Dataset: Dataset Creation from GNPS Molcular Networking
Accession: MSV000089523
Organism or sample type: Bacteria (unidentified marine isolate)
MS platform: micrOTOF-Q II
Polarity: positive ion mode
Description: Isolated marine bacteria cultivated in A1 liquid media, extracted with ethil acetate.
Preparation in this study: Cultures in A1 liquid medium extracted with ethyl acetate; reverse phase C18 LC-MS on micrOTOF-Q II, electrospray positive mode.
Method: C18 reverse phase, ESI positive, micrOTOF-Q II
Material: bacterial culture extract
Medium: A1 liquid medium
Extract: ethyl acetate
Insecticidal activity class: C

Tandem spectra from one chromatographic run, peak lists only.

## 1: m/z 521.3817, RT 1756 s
peakList = [(176.0956,145),(270.0733,645),(288.0877,999),(289.0896,167),(300.0757,83),(309.1903,141),(330.1230,132),(331.1284,96),(344.0798,299),(353.2149,78),(357.1667,118),(359.1419,77),(374.1154,150),(385.2703,104),(386.1267,203),(404.1316,124),(405.1465,85),(519.3364,90)]

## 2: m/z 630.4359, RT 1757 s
peakList = [(105.0678,229),(269.1838,148),(291.2184,101),(291.7291,90),(300.1233,111),(335.2493,215),(355.2152,245),(356.2141,122),(357.1470,241),(465.3532,124),(481.3467,428),(539.3914,230),(594.4047,999),(595.4084,376),(611.4460,98),(612.4456,97),(615.4643,150),(616.4514,291)]

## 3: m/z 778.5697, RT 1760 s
peakList = [(259.1879,88),(262.1903,197),(265.1512,91),(266.1378,114),(291.2186,205),(291.2976,91),(307.2611,133),(338.0993,96),(356.0505,95),(375.2889,96),(423.3044,189),(465.3551,204),(523.3648,96),(569.3940,98),(570.4131,111),(616.4524,114),(714.5342,136),(778.5670,999)]

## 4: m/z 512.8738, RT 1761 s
peakList = [(87.0396,39),(105.0682,99),(106.1006,40),(130.0315,38),(161.1295,39),(311.3026,93),(312.2987,59),(326.3064,94),(339.2913,52),(357.1405,56),(357.2268,39),(365.1819,40),(461.3513,79),(479.2985,83),(495.3775,40),(496.3655,44),(510.5201,999),(511.2867,68)]

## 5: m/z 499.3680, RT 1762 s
peakList = [(95.0803,262),(105.0575,480),(107.0791,440),(130.0401,500),(131.0432,252),(283.1430,267),(285.2721,613),(286.1390,287),(291.2302,999),(291.6818,257),(309.1828,262),(331.2767,366),(349.2854,470),(357.1398,653),(467.3585,326),(483.3594,341),(484.3850,277),(497.3178,876)]

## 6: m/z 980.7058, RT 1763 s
peakList = [(99.0389,219),(115.0973,227),(292.0690,195),(308.2678,276),(313.1872,171),(350.1918,195),(357.1459,999),(358.1494,235),(445.2658,179),(510.5414,203),(525.1216,171),(545.3906,337),(690.3992,171),(749.2427,227),(765.5192,215),(911.4822,191),(964.7313,179),(980.7093,987)]

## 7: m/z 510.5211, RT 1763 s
peakList = [(102.0393,21),(299.2984,21),(311.2999,96),(312.2777,26),(315.2094,22),(339.3018,21),(357.1313,24),(373.1142,119),(383.1895,25),(434.2576,36),(467.3078,27),(477.3474,47),(479.2672,41),(491.3072,32),(495.3711,23),(508.3663,24),(508.5695,21),(510.5230,999)]

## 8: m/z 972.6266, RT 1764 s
peakList = [(109.0986,522),(117.0646,477),(266.2236,500),(277.2112,999),(291.2388,715),(307.2732,886),(310.0460,704),(355.0540,488),(357.1570,636),(423.3137,488),(469.1025,500),(506.3598,488),(510.5202,511),(605.2182,477),(617.6385,591),(677.4032,465),(691.3223,840),(779.6746,749)]

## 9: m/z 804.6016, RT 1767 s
peakList = [(95.0840,249),(99.0667,217),(109.0847,235),(117.0862,276),(133.0950,316),(292.7351,221),(341.1924,249),(395.3697,244),(408.3444,244),(445.2992,262),(483.1971,221),(523.4185,262),(565.5306,325),(591.3593,443),(592.3616,240),(607.3790,226),(617.4323,240),(804.6025,999)]

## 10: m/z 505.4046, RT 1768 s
peakList = [(101.0893,500),(109.0280,531),(110.0665,489),(121.0960,552),(129.0660,677),(292.2208,510),(297.2340,583),(298.1823,510),(313.2447,552),(330.2607,500),(353.3802,656),(433.2421,562),(435.2621,500),(458.3250,520),(486.2696,968),(487.2956,520),(489.2993,999),(503.3616,801)]

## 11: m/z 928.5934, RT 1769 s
peakList = [(133.0895,500),(273.0102,454),(309.2095,545),(329.1172,465),(340.1136,999),(355.3244,568),(373.1234,636),(382.3042,488),(419.3054,851),(437.2567,477),(479.3284,454),(482.1622,613),(490.6668,601),(542.1810,500),(549.3453,715),(690.5616,488),(801.2783,715),(881.4359,522)]

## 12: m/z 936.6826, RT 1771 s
peakList = [(87.0484,650),(117.1196,824),(175.1665,602),(283.2827,602),(292.1211,619),(357.1435,856),(373.1251,619),(409.3663,619),(431.2978,571),(437.0821,587),(479.2868,666),(490.3307,602),(604.4537,619),(693.5397,999),(804.6119,602),(920.6606,856),(921.7113,698),(933.5799,587)]

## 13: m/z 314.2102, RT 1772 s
peakList = [(108.0377,40),(109.0449,31),(115.0514,271),(116.0418,31),(117.0502,36),(132.0573,31),(136.0598,39),(155.0830,33),(157.0964,28),(159.0914,30),(184.0923,32),(254.0837,54),(284.1007,57),(296.2030,999),(297.2163,146),(298.2879,31),(312.3534,71),(314.2085,826)]

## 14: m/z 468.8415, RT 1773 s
peakList = [(101.0650,291),(111.0439,301),(224.1965,222),(307.1204,217),(314.2081,222),(315.1833,238),(316.1173,243),(348.2513,243),(351.2697,233),(423.3025,238),(432.3548,275),(433.3175,407),(436.2545,370),(448.5216,243),(452.4075,312),(466.2881,222),(466.5286,999),(467.3361,550)]

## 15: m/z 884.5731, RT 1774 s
peakList = [(120.0857,677),(125.1238,745),(134.1387,694),(282.0132,694),(302.1860,999),(303.1758,711),(342.1078,711),(395.2749,677),(410.3455,830),(419.3647,694),(443.2819,863),(460.1271,813),(465.2859,779),(505.3762,965),(526.3458,677),(588.4716,694),(604.4945,779),(729.1448,745)]

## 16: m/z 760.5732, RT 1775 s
peakList = [(130.0443,88),(307.2560,230),(313.2133,247),(354.2308,77),(357.1441,66),(368.2530,75),(385.2677,95),(430.2909,108),(457.3153,204),(530.4025,66),(547.3488,291),(548.3328,137),(709.2827,70),(743.5308,90),(745.5473,131),(758.4597,76),(758.6104,75),(760.5750,999)]

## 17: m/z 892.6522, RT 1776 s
peakList = [(89.0521,376),(108.0366,348),(261.0993,348),(270.0260,999),(313.2863,297),(316.1416,348),(357.1378,311),(358.1250,355),(423.2928,333),(424.3082,297),(487.3018,311),(504.3780,304),(505.4153,391),(534.3986,348),(556.2485,311),(560.3611,304),(876.6068,579),(885.4144,311)]

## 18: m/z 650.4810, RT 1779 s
peakList = [(95.0841,80),(123.1163,56),(130.0407,85),(283.2794,51),(305.2376,61),(307.2636,999),(308.2574,173),(309.2730,59),(335.1620,115),(336.1601,67),(337.3271,51),(338.1079,93),(351.2764,61),(354.1775,46),(380.3242,154),(633.4448,295),(634.4496,94),(635.4702,76)]

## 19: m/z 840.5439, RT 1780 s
peakList = [(111.0550,148),(119.0822,215),(123.1286,145),(133.0889,266),(147.1141,162),(307.2609,232),(321.2419,154),(372.2748,171),(373.1126,204),(423.3086,616),(451.3202,143),(482.1399,134),(496.3485,134),(540.3168,143),(580.5483,165),(643.4219,134),(707.2421,140),(840.5528,999)]

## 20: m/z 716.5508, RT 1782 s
peakList = [(91.0482,70),(270.0356,82),(307.2529,90),(316.1176,243),(329.1704,77),(357.1457,58),(381.2392,68),(415.2534,61),(460.2858,75),(461.7911,59),(503.3105,483),(503.4763,64),(504.3172,193),(552.4872,79),(699.5413,92),(701.6452,60),(714.4664,95),(716.5437,999)]

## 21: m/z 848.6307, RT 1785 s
peakList = [(109.1075,121),(133.0835,166),(279.1924,121),(283.2626,121),(329.3093,145),(357.1489,439),(362.2547,140),(373.1917,763),(401.2313,124),(411.3712,133),(461.3922,152),(531.3118,161),(640.3694,135),(831.5831,331),(832.6017,999),(833.6111,313),(834.5888,203),(848.6383,913)]

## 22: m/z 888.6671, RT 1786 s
peakList = [(284.2809,519),(285.2270,882),(306.7311,688),(307.2470,571),(329.2359,661),(370.2677,610),(373.1265,688),(394.2951,999),(418.8185,818),(426.3061,506),(428.1665,532),(442.2603,714),(557.3859,558),(599.4338,545),(616.4305,519),(648.4154,519),(671.3569,506),(736.4590,532)]

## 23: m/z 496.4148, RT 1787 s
peakList = [(105.0648,43),(130.0386,158),(268.2920,27),(283.1761,28),(291.2313,23),(357.1461,65),(358.1446,63),(359.1517,35),(457.0600,23),(462.3452,21),(479.3965,36),(494.5619,999)]

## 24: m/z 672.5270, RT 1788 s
peakList = [(91.0487,115),(105.0786,97),(142.1074,90),(161.1302,94),(251.0363,72),(283.2530,215),(284.2997,77),(355.2849,74),(357.1472,227),(358.1615,115),(359.2388,78),(370.2520,67),(423.3055,253),(459.2804,999),(460.2818,264),(639.4583,88),(670.4500,157),(672.5301,741)]

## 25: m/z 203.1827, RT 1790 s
peakList = [(91.0523,370),(95.0807,462),(100.1195,64),(103.0483,417),(104.0548,89),(105.0676,999),(106.0795,106),(107.0847,467),(109.0994,690),(110.1030,95),(115.0547,136),(117.0695,102),(118.0644,97),(119.0872,157),(120.0829,84),(121.0988,57),(123.1134,85),(147.1121,90)]

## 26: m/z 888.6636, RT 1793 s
peakList = [(100.0778,838),(106.0878,806),(274.2191,999),(279.1565,709),(324.6967,741),(331.2401,935),(349.2466,677),(351.2579,677),(357.7899,822),(373.2589,774),(394.7997,677),(397.3041,870),(398.4362,919),(463.8442,725),(476.8569,951),(478.2904,790),(507.1741,725),(604.3838,693)]

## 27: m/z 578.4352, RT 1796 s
peakList = [(104.9960,198),(117.0869,533),(291.2118,311),(296.1156,205),(309.2269,200),(345.2148,236),(361.1325,240),(403.1694,219),(407.3082,268),(465.1192,196),(465.3357,266),(478.1333,999),(479.1512,443),(483.3373,203),(531.4097,462),(563.4847,224),(575.3603,313),(576.3703,511)]

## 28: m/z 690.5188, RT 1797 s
peakList = [(121.0624,158),(291.2319,147),(317.2367,167),(331.2628,145),(335.1612,90),(335.2559,244),(337.1932,144),(355.2101,575),(357.1469,290),(358.1530,112),(481.3518,520),(482.3578,129),(539.3853,203),(551.5017,182),(673.4874,461),(674.4816,242),(688.5231,98),(690.5173,999)]

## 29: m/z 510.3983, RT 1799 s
peakList = [(103.0390,999),(104.0424,80),(133.0847,167),(271.2639,84),(279.1573,68),(285.2815,277),(297.1541,321),(327.2146,173),(328.1912,71),(329.2968,93),(373.1210,130),(435.3574,67),(436.3879,75),(447.3705,188),(493.3636,731),(494.3932,90),(495.3879,113),(508.5750,104)]

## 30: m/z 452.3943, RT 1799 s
peakList = [(91.0488,448),(106.0690,267),(125.1348,366),(273.0311,420),(294.1802,267),(301.2850,551),(302.2741,628),(331.2991,295),(335.2909,273),(357.1450,262),(359.3163,333),(407.3289,398),(413.1945,999),(414.1829,311),(434.9634,273),(435.3577,824),(450.3862,819),(452.3878,448)]

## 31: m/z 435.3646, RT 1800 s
peakList = [(105.0634,333),(153.0680,418),(251.0466,364),(266.0823,519),(268.0890,372),(270.0509,325),(270.2780,356),(296.2780,341),(311.2454,372),(339.2963,356),(366.2938,527),(371.3160,372),(393.3250,380),(403.2371,333),(417.3130,387),(432.1921,480),(433.2831,999),(433.4060,503)]

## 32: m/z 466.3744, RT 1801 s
peakList = [(101.0733,216),(103.0556,627),(119.0755,224),(121.0845,204),(125.0955,199),(253.1244,190),(285.2473,261),(311.2565,253),(329.2922,528),(355.2629,179),(397.3361,213),(413.3421,312),(430.3260,378),(431.3227,468),(449.3393,999),(451.3600,468),(464.2897,250),(464.4219,199)]

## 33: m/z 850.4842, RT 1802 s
peakList = [(109.0265,123),(273.3083,118),(299.1466,586),(300.1656,153),(301.1541,192),(307.2609,372),(313.1783,402),(314.1622,421),(315.1805,244),(399.1234,129),(401.2039,120),(402.2124,353),(403.2134,153),(407.2859,120),(415.2364,999),(416.2368,148),(542.1577,476),(850.4910,161)]

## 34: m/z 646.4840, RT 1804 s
peakList = [(287.2285,174),(291.2326,453),(292.2342,102),(293.1741,135),(311.1846,999),(312.1903,157),(331.2647,170),(335.1613,319),(336.1552,92),(345.2744,103),(369.2242,115),(437.3182,229),(438.3237,190),(495.3657,227),(629.4622,366),(630.4603,248),(644.4682,100),(646.4832,908)]

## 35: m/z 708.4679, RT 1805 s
peakList = [(91.0524,45),(107.0821,23),(117.0861,32),(121.0633,22),(163.0749,39),(291.2280,35),(295.1563,38),(306.7417,20),(307.2464,28),(309.2791,34),(313.7455,31),(564.4839,24),(565.5142,166),(566.5149,68),(691.4568,18),(705.4675,23),(706.5108,52),(708.4658,999)]

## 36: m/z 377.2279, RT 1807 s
peakList = [(95.0851,40),(98.0538,37),(100.0697,71),(102.0769,47),(106.0669,42),(111.1143,40),(117.0657,44),(121.0869,35),(127.0977,35),(156.1408,999),(157.1380,140),(266.2528,73),(267.2624,47),(299.2187,34),(324.2732,38),(336.1767,45),(363.3078,66),(375.2797,80)]

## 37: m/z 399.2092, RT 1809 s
peakList = [(95.0816,13),(105.0707,12),(109.1031,15),(116.0858,12),(134.1010,9),(277.2174,40),(281.2105,10),(291.1761,12),(295.2244,57),(300.1414,19),(357.1457,113),(357.2898,13),(358.1665,15),(365.3069,35),(382.2684,8),(397.2865,20),(397.4422,13),(399.2076,999)]

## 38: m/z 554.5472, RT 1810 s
peakList = [(102.0838,22),(105.0737,22),(270.2800,31),(283.2552,53),(298.3150,44),(300.0709,14),(311.2943,64),(313.1740,110),(314.1913,14),(316.3135,20),(355.0681,39),(355.2649,16),(356.0727,18),(371.0991,42),(372.0976,12),(551.6263,21),(552.5991,12),(554.5480,999)]

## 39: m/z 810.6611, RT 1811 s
peakList = [(117.0871,419),(145.1180,491),(289.2414,999),(290.2303,360),(291.2228,588),(361.2824,309),(407.2921,385),(413.3737,423),(433.3668,351),(437.3271,322),(445.8202,292),(479.3235,351),(505.4045,449),(506.4090,707),(577.4685,423),(578.4734,300),(793.6470,318),(794.6501,487)]

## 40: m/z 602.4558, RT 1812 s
peakList = [(105.0690,999),(119.0834,200),(305.2414,387),(308.2919,230),(311.1921,266),(335.2462,387),(353.2466,340),(399.4044,179),(451.3416,243),(457.3154,195),(459.3175,232),(475.3223,640),(476.3172,236),(477.3145,266),(547.3688,450),(548.3763,450),(585.4410,426),(586.4366,355)]

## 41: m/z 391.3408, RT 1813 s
peakList = [(101.0664,391),(107.1064,328),(121.0441,384),(129.0579,391),(135.1145,349),(152.0562,307),(226.0363,335),(251.0417,999),(267.2523,293),(297.2512,755),(305.1488,363),(310.9430,293),(314.2553,370),(315.2776,370),(344.2809,321),(357.2784,482),(359.2460,321),(373.1902,419)]

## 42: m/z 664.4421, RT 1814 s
peakList = [(91.0486,59),(109.0944,16),(117.0689,27),(119.0787,23),(133.0925,17),(163.0770,69),(291.2244,58),(295.1544,52),(309.2766,146),(310.2800,38),(335.1621,42),(361.2324,19),(376.1893,27),(521.2672,18),(523.4615,111),(524.4761,51),(662.4800,25),(664.4389,999)]

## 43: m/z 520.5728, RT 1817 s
peakList = [(270.0726,356),(270.3027,35),(271.0848,67),(288.0868,545),(289.0863,36),(296.3252,56),(300.0852,101),(312.1234,33),(330.1369,98),(344.0859,48),(353.2097,38),(374.1224,48),(391.3392,51),(404.1393,118),(446.1731,33),(518.3594,62),(518.5571,45),(520.5798,999)]

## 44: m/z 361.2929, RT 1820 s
peakList = [(105.0332,999),(107.9967,465),(118.0595,405),(125.0557,603),(259.2150,425),(260.1272,346),(273.2172,395),(275.2461,237),(286.1849,405),(287.2013,307),(312.2277,534),(318.2110,554),(330.2382,979),(332.2265,297),(335.1545,504),(343.2937,870),(344.2393,326),(359.3200,415)]

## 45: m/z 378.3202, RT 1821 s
peakList = [(87.0373,475),(89.0564,211),(95.0805,352),(97.0896,194),(107.0707,189),(111.0742,185),(259.1544,180),(275.2552,999),(276.2617,321),(277.2100,176),(293.2230,194),(296.2369,167),(299.2335,273),(319.2862,238),(345.1909,194),(350.2927,189),(363.3422,405),(376.3133,559)]

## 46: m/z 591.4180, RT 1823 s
peakList = [(95.0842,21),(275.2888,27),(310.3120,32),(327.2043,22),(411.3666,28),(573.4034,30),(589.4251,999)]

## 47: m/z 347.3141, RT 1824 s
peakList = [(97.0537,536),(101.0696,451),(106.0572,889),(107.0712,792),(111.0390,560),(118.0746,633),(119.0829,999),(120.0790,451),(121.0902,621),(131.1016,536),(133.0964,792),(134.0914,585),(135.0960,524),(199.1815,609),(213.0613,597),(305.2375,560),(331.2622,658),(345.2832,877)]

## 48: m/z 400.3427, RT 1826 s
peakList = [(95.0793,385),(107.0755,113),(109.1005,124),(113.0926,121),(259.2028,182),(277.2104,902),(278.2138,183),(295.2240,999),(296.2368,301),(351.2126,175),(357.1430,387),(358.1518,195),(364.3060,169),(365.3087,201),(380.2213,298),(381.3266,121),(398.3345,516),(400.3487,169)]

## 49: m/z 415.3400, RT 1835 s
peakList = [(81.0753,63),(91.0545,58),(97.0608,70),(111.0781,55),(260.0276,68),(260.2081,58),(277.2179,480),(281.9630,58),(295.2211,457),(296.2264,62),(302.0980,500),(311.2452,56),(357.1415,78),(365.3041,535),(378.3527,68),(381.2704,56),(383.3046,84),(413.3232,999)]

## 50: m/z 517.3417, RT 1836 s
peakList = [(91.0515,50),(136.0593,43),(270.0692,525),(288.0849,835),(297.1559,45),(300.0839,65),(305.2430,52),(330.1310,172),(332.2065,39),(344.0752,150),(373.9510,40),(374.1331,75),(386.1181,57),(404.1358,208),(481.5110,40),(514.3423,53),(515.3530,114),(517.3488,999)]

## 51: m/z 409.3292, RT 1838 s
peakList = [(89.0560,29),(107.0699,56),(133.0851,281),(151.0953,24),(195.1274,35),(285.2783,67),(329.3041,20),(347.3078,41),(391.3405,999),(392.3438,262),(393.3416,29),(409.3279,893)]

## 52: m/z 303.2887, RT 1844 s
peakList = [(107.0678,999),(113.0807,416),(128.0587,336),(138.0832,407),(284.7364,186),(286.1875,327),(287.2034,212),(301.1378,407)]

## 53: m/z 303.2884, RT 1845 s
peakList = [(89.1149,79),(107.0658,999),(109.0624,70),(267.2034,184),(268.2298,254),(274.1563,237),(284.2915,307),(290.1743,79),(294.7346,79),(301.3250,333)]

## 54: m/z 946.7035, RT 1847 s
peakList = [(115.0788,500),(117.0909,999),(134.1217,491),(292.2237,508),(307.2618,386),(316.1060,579),(325.2659,657),(357.1442,456),(372.1898,394),(408.1465,403),(474.3046,394),(475.3253,412),(477.3267,430),(503.2572,438),(505.2306,403),(589.5906,456),(591.6312,473),(753.6499,675)]

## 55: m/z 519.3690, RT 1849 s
peakList = [(250.0683,35),(270.0703,167),(288.0827,395),(289.0847,56),(300.0796,47),(306.1252,93),(330.1296,102),(344.0734,87),(362.1898,210),(386.0948,30),(404.1338,49),(418.2462,559),(419.2508,182),(420.2494,36),(446.1798,37),(474.3115,999),(475.3189,305),(476.3437,34)]

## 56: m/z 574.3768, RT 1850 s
peakList = [(91.0459,41),(101.0676,999),(102.1263,347),(269.2294,31),(271.7118,29),(283.2645,41),(309.1846,34),(331.2321,34),(372.2295,42),(381.2396,31),(423.2935,35),(433.2113,50),(438.3239,63),(441.2907,32),(474.3110,57),(563.3771,56),(572.3305,36),(572.4250,31)]

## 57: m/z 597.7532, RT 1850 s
peakList = [(95.0829,521),(124.0736,564),(125.0757,417),(133.0777,405),(135.1114,515),(266.1700,509),(283.2491,840),(309.1895,760),(309.2707,539),(313.3089,999),(347.2206,527),(353.2120,454),(371.2802,435),(415.2653,846),(419.2269,460),(581.4501,815),(591.3886,454),(595.4389,687)]

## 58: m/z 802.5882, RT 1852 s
peakList = [(133.0841,72),(277.7252,82),(283.2622,999),(284.2659,456),(285.2685,110),(289.2104,52),(293.2275,95),(309.2605,59),(324.2235,66),(371.1896,50),(415.3542,63),(423.2997,53),(459.2893,48),(667.4535,53),(785.5612,112),(786.5880,143),(787.5550,59),(802.5810,504)]

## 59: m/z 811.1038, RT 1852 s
peakList = [(117.0873,399),(270.7220,447),(271.2074,509),(291.2208,903),(300.2245,485),(302.2012,999),(307.2454,500),(311.2935,490),(331.2201,581),(349.2841,461),(357.7770,456),(358.2659,711),(360.2471,485),(424.3057,408),(425.2811,442),(447.2855,466),(466.3352,629),(505.3274,807)]

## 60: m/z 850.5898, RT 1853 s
peakList = [(103.0318,719),(252.7991,653),(269.2216,599),(276.1925,599),(291.7001,613),(299.0773,719),(312.7050,906),(313.2658,999),(316.1147,639),(363.1941,599),(379.7881,693),(393.3109,653),(423.3071,946),(429.4534,599),(443.4229,626),(499.3230,706),(523.1125,666),(579.3281,866)]

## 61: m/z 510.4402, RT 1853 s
peakList = [(284.3251,41),(301.2777,50),(302.2711,22),(508.5791,999)]

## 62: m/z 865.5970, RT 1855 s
peakList = [(101.0575,759),(131.0723,440),(133.1377,569),(275.2220,579),(300.2110,480),(333.1991,549),(339.2847,999),(341.3082,569),(350.7604,559),(357.7653,959),(400.2920,490),(423.3039,539),(423.7823,569),(542.1772,450),(591.4075,519),(605.3956,629),(606.5548,500),(849.5795,460)]

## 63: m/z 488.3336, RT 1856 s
peakList = [(91.0519,666),(92.0602,103),(102.0511,179),(119.0823,105),(120.0566,154),(121.0623,129),(133.0972,116),(283.2475,103),(303.1417,126),(309.2778,377),(362.1833,586),(418.2501,999),(431.3969,169),(446.2443,118),(468.4087,375),(473.3930,344),(474.3168,866),(486.3165,105)]

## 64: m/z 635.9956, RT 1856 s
peakList = [(117.0890,958),(130.0381,616),(133.0829,358),(289.2404,570),(290.2389,466),(291.2168,545),(298.7420,495),(314.7374,575),(339.3134,587),(349.2614,999),(366.2861,562),(464.3717,379),(482.3622,466),(523.3783,445),(539.4119,408),(540.4102,354),(633.4924,420),(634.4281,483)]

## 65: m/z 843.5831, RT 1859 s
peakList = [(117.0928,772),(133.0821,670),(265.1570,647),(291.7137,693),(309.2035,818),(313.7289,579),(323.2523,829),(341.9006,624),(343.7802,624),(365.7661,613),(389.2778,579),(402.3534,613),(407.3308,749),(411.2183,863),(503.2867,999),(548.8728,579),(599.4239,624),(835.0504,590)]

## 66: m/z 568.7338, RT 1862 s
peakList = [(133.0849,81),(292.2956,52),(298.3414,57),(353.2105,71),(355.2815,78),(371.2235,181),(372.2318,55),(397.2385,76),(411.3347,52),(431.2658,57),(441.2598,56),(458.3429,58),(479.3935,59),(546.8151,61),(554.4583,64),(565.6083,89),(566.6250,999),(566.8384,54)]

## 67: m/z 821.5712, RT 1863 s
peakList = [(111.1077,307),(274.1819,719),(283.1880,565),(307.2578,452),(308.2531,497),(313.7180,276),(341.7713,579),(342.7527,258),(344.2453,357),(363.7848,384),(397.2375,267),(409.3127,298),(415.2611,520),(423.3035,999),(424.3137,624),(813.0438,280),(814.5364,353),(821.5652,985)]

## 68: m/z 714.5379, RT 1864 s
peakList = [(109.1044,28),(283.2629,999),(284.2654,243),(307.2613,30),(371.2998,24),(383.3080,21),(415.3440,35),(697.5050,254),(698.5071,55),(699.5093,32),(712.4739,26),(714.5348,662)]

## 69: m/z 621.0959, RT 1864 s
peakList = [(133.0766,382),(270.7041,382),(283.1637,579),(307.1891,484),(309.2801,675),(353.2348,414),(354.7680,643),(375.2687,395),(397.2196,503),(411.3578,477),(413.3645,382),(467.3501,573),(470.3538,395),(481.2593,388),(503.3236,388),(618.5703,554),(619.4058,999),(619.5269,936)]

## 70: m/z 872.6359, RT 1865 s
peakList = [(117.0845,106),(133.0829,149),(292.2456,137),(309.2717,999),(310.2874,293),(316.3141,111),(325.7044,106),(360.7667,121),(390.2648,106),(424.3274,116),(435.0305,144),(473.2469,159),(489.3303,121),(522.3755,119),(610.3960,111),(684.7352,114),(693.6495,114),(857.6230,114)]

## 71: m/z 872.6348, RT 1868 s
peakList = [(109.0446,323),(117.0804,295),(283.1797,525),(308.3434,367),(309.2748,999),(310.2865,453),(349.1685,295),(377.1499,345),(379.2656,374),(414.2545,395),(477.3771,331),(526.2994,323),(549.9339,331),(694.4989,316),(712.6375,402),(793.5034,316),(856.6129,309),(857.5968,359)]

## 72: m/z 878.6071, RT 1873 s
peakList = [(109.0995,403),(116.0747,451),(286.6845,384),(313.7266,461),(328.7234,577),(339.3073,519),(340.3130,403),(355.2971,999),(390.1862,509),(408.2162,394),(414.3014,394),(423.2846,951),(437.2319,557),(480.3290,394),(565.5216,384),(586.4077,384),(615.4933,384),(679.4355,423)]

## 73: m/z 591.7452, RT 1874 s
peakList = [(89.0545,266),(91.0497,425),(117.0984,290),(133.0847,999),(274.1770,247),(275.2196,360),(291.2319,397),(295.2690,275),(308.3092,294),(353.2162,635),(371.2268,308),(408.3727,261),(417.1986,327),(445.3869,247),(476.2933,266),(487.3603,327),(573.3939,290),(589.4441,443)]

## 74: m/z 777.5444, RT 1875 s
peakList = [(133.0849,330),(265.1593,90),(295.6920,100),(309.2023,77),(313.3092,241),(317.6965,127),(319.7591,162),(327.1900,86),(341.7842,201),(342.2703,112),(353.2119,81),(357.3365,269),(371.2271,79),(657.3893,84),(769.0275,267),(769.5275,228),(770.0403,138),(777.5515,999)]
